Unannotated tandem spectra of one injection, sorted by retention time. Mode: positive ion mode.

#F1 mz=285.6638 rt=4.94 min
206.113 : 45
215.120 : 70
224.124 : 98
233.130 : 67
242.133 : 61
251.141 : 92
260.145 : 93
263.146 : 46
272.155 : 100
274.158 : 46

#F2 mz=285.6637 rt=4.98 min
215.120 : 51
224.124 : 100
233.129 : 75
242.135 : 40
251.141 : 39
254.145 : 12
260.145 : 76
263.152 : 15
269.150 : 15
272.155 : 66

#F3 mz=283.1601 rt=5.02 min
206.109 : 17
224.121 : 53
233.129 : 69
242.136 : 100
251.143 : 72
260.148 : 80
263.151 : 20
272.157 : 34
274.155 : 53
283.160 : 44

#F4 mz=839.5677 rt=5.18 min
355.260 : 6
429.263 : 5
431.276 : 100
432.279 : 23
447.241 : 7
632.413 : 27
632.916 : 25
633.415 : 14
836.555 : 5
839.570 : 10

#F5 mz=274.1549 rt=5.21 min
163.084 : 20
189.162 : 22
215.121 : 25
224.124 : 21
233.129 : 35
242.135 : 24
255.143 : 25
259.134 : 28
263.147 : 100
274.155 : 33

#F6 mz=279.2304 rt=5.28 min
80.061 : 9
81.071 : 9
95.086 : 11
107.086 : 9
109.105 : 12
123.119 : 10
131.086 : 10
195.136 : 14
266.165 : 11
279.229 : 100

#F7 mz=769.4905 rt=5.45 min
279.231 : 100
280.233 : 17
353.248 : 9
355.260 : 36
356.262 : 10
371.254 : 16
373.273 : 25
374.271 : 10
407.279 : 10
409.290 : 9

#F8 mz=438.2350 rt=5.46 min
231.175 : 15
311.140 : 15
317.164 : 15
335.189 : 100
336.187 : 28
345.225 : 14
353.197 : 42
365.158 : 15
379.293 : 24
436.279 : 14

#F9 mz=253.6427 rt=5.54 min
201.073 : 29
223.103 : 36
224.124 : 100
225.812 : 25
233.126 : 61
242.137 : 72
242.988 : 30
243.084 : 26
243.142 : 36
244.128 : 28

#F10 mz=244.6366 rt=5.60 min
185.047 : 8
187.145 : 10
211.112 : 11
215.118 : 14
224.121 : 59
232.875 : 8
233.128 : 100
234.124 : 14
242.132 : 98
243.133 : 14

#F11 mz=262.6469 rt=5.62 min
178.069 : 12
189.082 : 11
211.125 : 11
215.118 : 35
224.123 : 28
233.130 : 38
241.106 : 10
242.135 : 100
251.141 : 26
261.123 : 10

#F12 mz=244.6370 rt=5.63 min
105.068 : 15
157.098 : 14
197.106 : 17
203.059 : 14
206.115 : 13
215.117 : 31
224.125 : 67
233.133 : 34
234.127 : 13
242.132 : 100

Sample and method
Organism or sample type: Mus musculus
Instrument: maXis
Material: feces
Extract: ethanol-water (9:1)
Health: FVB, NASH driven HCC, no IgA
Antibiotics: none
Method: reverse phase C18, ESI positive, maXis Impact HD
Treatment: high-fat diet
Time: 5 months
Genotype: Iga knockout
Strain: FVB
Project: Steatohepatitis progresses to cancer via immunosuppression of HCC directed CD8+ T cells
